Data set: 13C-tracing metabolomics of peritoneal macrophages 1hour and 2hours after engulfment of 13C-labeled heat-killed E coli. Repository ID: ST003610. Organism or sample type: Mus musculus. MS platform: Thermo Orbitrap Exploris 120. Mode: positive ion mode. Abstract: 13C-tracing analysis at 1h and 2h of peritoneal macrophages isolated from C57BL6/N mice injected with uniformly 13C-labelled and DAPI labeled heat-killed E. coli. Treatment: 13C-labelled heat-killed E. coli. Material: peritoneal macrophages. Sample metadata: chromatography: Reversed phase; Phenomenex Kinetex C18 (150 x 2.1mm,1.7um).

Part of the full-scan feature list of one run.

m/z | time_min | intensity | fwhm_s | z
237.973 | 0.59 | 3.1e5 | 1 | -
172.094 | 0.59 | 2.9e5 | 1 | -
76.039 | 0.59 | 2.1e5 | 2 | -
223.946 | 0.59 | 2.0e5 | 1 | -
201.964 | 0.59 | 1.9e5 | 1 | -
150.112 | 0.59 | 1.7e5 | 2 | -
177.025 | 0.59 | 1.3e5 | 1 | -
120.966 | 0.59 | 1.3e5 | 1 | -
228.037 | 0.59 | 1.2e5 | 1 | -
193.082 | 0.59 | 9.4e4 | 2 | -
241.031 | 0.59 | 7.9e4 | 1 | -
232.897 | 0.59 | 7.8e4 | 1 | -
179.128 | 0.59 | 4.7e4 | 1 | -
142.026 | 0.60 | 9.2e5 | 2 | -
106.050 | 0.60 | 5.5e5 | 1 | -
133.061 | 0.60 | 3.7e5 | 1 | -
296.066 | 0.60 | 3.5e5 | 1 | -
305.001 | 0.60 | 3.2e5 | 1 | -
191.040 | 0.60 | 2.1e5 | 2 | -
165.131 | 0.60 | 1.8e5 | 1 | -
408.084 | 0.60 | 1.5e5 | 1 | -
216.923 | 0.60 | 1.4e5 | 3 | -
155.043 | 0.60 | 1.4e5 | 1 | -
222.029 | 0.60 | 1.4e5 | 1 | -
179.982 | 0.60 | 1.3e5 | 1 | -
253.947 | 0.60 | 1.3e5 | 1 | -
199.991 | 0.60 | 9.4e4 | 2 | -
430.066 | 0.60 | 9.0e4 | 1 | -
193.983 | 0.60 | 8.8e4 | 2 | -
238.045 | 0.60 | 8.8e4 | 1 | -
320.975 | 0.60 | 8.4e4 | 1 | -
257.074 | 0.60 | 7.5e4 | 2 | -
163.978 | 0.60 | 8.3e5 | 1 | -
280.092 | 0.60 | 7.1e5 | 1 | -
90.055 | 0.60 | 6.7e5 | 1 | -
283.019 | 0.60 | 6.2e5 | 3 | 1
169.058 | 0.60 | 4.8e5 | 1 | -
203.150 | 0.60 | 3.7e5 | 1 | -
178.009 | 0.60 | 3.6e5 | 2 | -
289.023 | 0.60 | 2.2e5 | 1 | -
220.968 | 0.60 | 2.2e5 | 2 | -
235.092 | 0.60 | 2.0e5 | 1 | -
131.501 | 0.60 | 1.8e5 | 1 | -
116.034 | 0.60 | 1.7e5 | 2 | -
331.070 | 0.60 | 1.5e5 | 1 | -
217.082 | 0.60 | 1.5e5 | 1 | -
332.987 | 0.60 | 1.5e5 | 1 | -
124.531 | 0.60 | 1.4e5 | 2 | -
88.039 | 0.60 | 1.2e5 | 2 | -
414.038 | 0.60 | 1.2e5 | 1 | -
132.520 | 0.60 | 1.1e5 | 1 | -
298.993 | 0.60 | 1.1e5 | 2 | -
430.016 | 0.60 | 1.1e5 | 1 | -
140.506 | 0.60 | 1.0e5 | 1 | -
204.995 | 0.60 | 9.7e4 | 1 | -
121.012 | 0.60 | 9.5e4 | 1 | -
112.007 | 0.60 | 9.4e4 | 1 | -
207.097 | 0.60 | 8.5e4 | 1 | -
386.103 | 0.60 | 8.2e4 | 1 | -
346.987 | 0.60 | 8.0e4 | 1 | -
222.968 | 0.60 | 7.9e4 | 1 | -
214.954 | 0.60 | 6.7e4 | 1 | -
216.063 | 0.60 | 5.8e4 | 2 | -
141.506 | 0.60 | 5.8e4 | 2 | -
165.976 | 0.60 | 5.4e4 | 1 | -
274.990 | 0.60 | 4.7e4 | 2 | -
224.964 | 0.60 | 4.7e4 | 2 | -
258.110 | 0.61 | 9.9e5 | 1 | -
295.001 | 0.61 | 7.6e5 | 1 | -
130.050 | 0.61 | 7.4e5 | 2 | 1
251.037 | 0.61 | 5.8e5 | 1 | -
398.033 | 0.61 | 5.2e5 | 1 | -
227.944 | 0.61 | 5.1e5 | 2 | -
420.015 | 0.61 | 4.9e5 | 1 | -
120.066 | 0.61 | 4.6e5 | 1 | -
332.956 | 0.61 | 3.6e5 | 1 | -
441.997 | 0.61 | 3.2e5 | 1 | -
392.977 | 0.61 | 2.8e5 | 1 | -
436.941 | 0.61 | 2.5e5 | 1 | -
243.918 | 0.61 | 2.5e5 | 2 | -
463.979 | 0.61 | 2.5e5 | 1 | -
110.027 | 0.61 | 2.1e5 | 1 | -
273.019 | 0.61 | 2.0e5 | 1 | -
374.941 | 0.61 | 1.8e5 | 1 | -
229.941 | 0.61 | 1.7e5 | 2 | -
414.959 | 0.61 | 1.6e5 | 2 | -
325.005 | 0.61 | 1.5e5 | 2 | -
201.934 | 0.61 | 1.3e5 | 2 | -
192.987 | 0.61 | 1.2e5 | 3 | -
390.915 | 0.61 | 1.1e5 | 1 | -
253.008 | 0.61 | 1.1e5 | 3 | -
310.974 | 0.61 | 1.1e5 | 1 | -
318.978 | 0.61 | 1.0e5 | 1 | -
452.915 | 0.61 | 1.0e5 | 1 | -
408.034 | 0.61 | 9.6e4 | 1 | -
432.900 | 0.61 | 9.2e4 | 1 | -
176.103 | 0.61 | 9.1e4 | 1 | -
187.958 | 0.61 | 9.0e4 | 2 | -
245.916 | 0.61 | 9.0e4 | 1 | -
187.956 | 0.61 | 6.5e4 | 2 | -
316.055 | 0.61 | 6.4e4 | 1 | -
156.027 | 0.61 | 5.6e4 | 1 | -
159.076 | 0.61 | 5.5e4 | 1 | -
152.032 | 0.61 | 5.3e4 | 2 | -
434.897 | 0.61 | 5.2e4 | 1 | -
494.900 | 0.61 | 5.1e4 | 1 | -
214.051 | 0.61 | 5.1e4 | 1 | -
451.998 | 0.61 | 5.0e4 | 2 | -
170.985 | 0.61 | 4.6e4 | 1 | -
408.951 | 0.61 | 4.3e4 | 1 | -
340.979 | 0.61 | 4.2e4 | 1 | -
289.945 | 0.61 | 8.2e5 | 2 | -
192.024 | 0.61 | 4.5e5 | 1 | -
305.919 | 0.61 | 3.2e5 | 2 | -
96.922 | 0.61 | 3.1e5 | 2 | -
193.155 | 0.61 | 2.7e5 | 1 | -
285.903 | 0.61 | 2.7e5 | 2 | -
205.068 | 0.61 | 2.4e5 | 2 | -
287.900 | 0.61 | 1.9e5 | 1 | -
347.903 | 0.61 | 1.4e5 | 2 | -
339.021 | 0.61 | 1.4e5 | 1 | -
301.877 | 0.61 | 1.4e5 | 2 | -
214.006 | 0.61 | 1.3e5 | 1 | -
363.877 | 0.61 | 1.1e5 | 1 | -
102.055 | 0.61 | 1.1e5 | 2 | -
303.874 | 0.61 | 1.1e5 | 1 | -
207.998 | 0.61 | 1.0e5 | 1 | -
345.859 | 0.61 | 1.0e5 | 1 | -
114.066 | 0.61 | 9.8e4 | 1 | -
76.076 | 0.61 | 8.7e4 | 1 | -
248.197 | 0.61 | 8.5e4 | 1 | -
343.862 | 0.61 | 8.4e4 | 2 | -
297.967 | 0.61 | 6.8e4 | 2 | -
361.833 | 0.61 | 6.8e4 | 1 | -
425.877 | 0.61 | 6.5e4 | 2 | -
163.110 | 0.61 | 6.1e4 | 1 | -
127.021 | 0.61 | 6.1e4 | 1 | -
140.904 | 0.61 | 6.0e4 | 2 | -
108.012 | 0.61 | 5.9e4 | 2 | -
556.900 | 0.61 | 5.7e4 | 1 | -
225.016 | 0.61 | 5.4e4 | 6 | -
84.044 | 0.61 | 5.1e4 | 2 | -
349.900 | 0.61 | 5.0e4 | 2 | -
271.965 | 0.61 | 4.9e4 | 1 | -
311.927 | 0.61 | 4.6e4 | 2 | -
113.060 | 0.61 | 4.4e4 | 18 | -
405.862 | 0.61 | 4.4e4 | 2 | -
235.967 | 0.61 | 4.4e4 | 1 | -
365.874 | 0.61 | 4.1e4 | 1 | -
164.930 | 0.62 | 9.3e5 | 2 | -
202.078 | 0.62 | 8.8e5 | 15 | -
142.948 | 0.62 | 8.7e5 | 1 | -
80.948 | 0.62 | 6.1e5 | 2 | -
180.904 | 0.62 | 4.5e5 | 2 | -
279.191 | 0.62 | 2.8e5 | 1 | -
222.889 | 0.62 | 2.1e5 | 2 | -
158.922 | 0.62 | 2.0e5 | 2 | -
82.945 | 0.62 | 1.7e5 | 2 | -
409.904 | 0.62 | 1.3e5 | 2 | -
278.881 | 0.62 | 1.1e5 | 2 | -
238.863 | 0.62 | 1.0e5 | 2 | -
138.907 | 0.62 | 9.7e4 | 2 | -
112.896 | 0.62 | 9.6e4 | 2 | -
323.012 | 0.62 | 8.9e4 | 2 | -
256.821 | 0.62 | 8.9e4 | 1 | -
255.098 | 0.62 | 8.6e4 | 1 | -
311.983 | 0.62 | 7.4e4 | 1 | -
214.969 | 0.62 | 7.2e4 | 3 | -
254.824 | 0.62 | 6.3e4 | 1 | -
102.092 | 0.62 | 6.3e4 | 15 | -
296.821 | 0.62 | 6.2e4 | 1 | -
387.922 | 0.62 | 6.1e4 | 2 | -
298.818 | 0.62 | 6.0e4 | 1 | -
198.862 | 0.62 | 6.0e4 | 1 | -
177.087 | 0.62 | 5.9e4 | 2 | -
350.049 | 0.62 | 5.7e4 | 1 | -
196.865 | 0.62 | 5.6e4 | 1 | -
219.047 | 0.62 | 5.5e4 | 4 | -
82.065 | 0.62 | 5.4e4 | 4 | -
227.201 | 0.62 | 4.9e4 | 65 | -
272.795 | 0.62 | 4.7e4 | 1 | -
263.074 | 0.62 | 4.7e4 | 3 | -
274.839 | 0.62 | 4.3e4 | 1 | -
206.894 | 0.62 | 4.3e4 | 2 | -
235.165 | 0.62 | 6.9e5 | 1 | -
203.053 | 0.62 | 5.8e5 | 2 | 1
122.027 | 0.62 | 5.0e5 | 1 | -
262.907 | 0.62 | 2.6e5 | 2 | -
74.060 | 0.62 | 2.3e5 | 1 | -
257.147 | 0.62 | 1.3e5 | 1 | -
80.049 | 0.62 | 9.5e4 | 4 | -
280.847 | 0.62 | 8.6e4 | 2 | -
219.027 | 0.62 | 8.5e4 | 2 | -
224.886 | 0.62 | 6.6e4 | 2 | -
218.114 | 0.62 | 5.1e4 | 2 | -
300.863 | 0.62 | 4.8e4 | 1 | -
127.039 | 0.62 | 4.7e4 | 5 | -
365.105 | 0.62 | 3.5e5 | 1 | 1
138.055 | 0.62 | 7.6e4 | 1 | -
219.098 | 0.62 | 6.5e4 | 1 | -
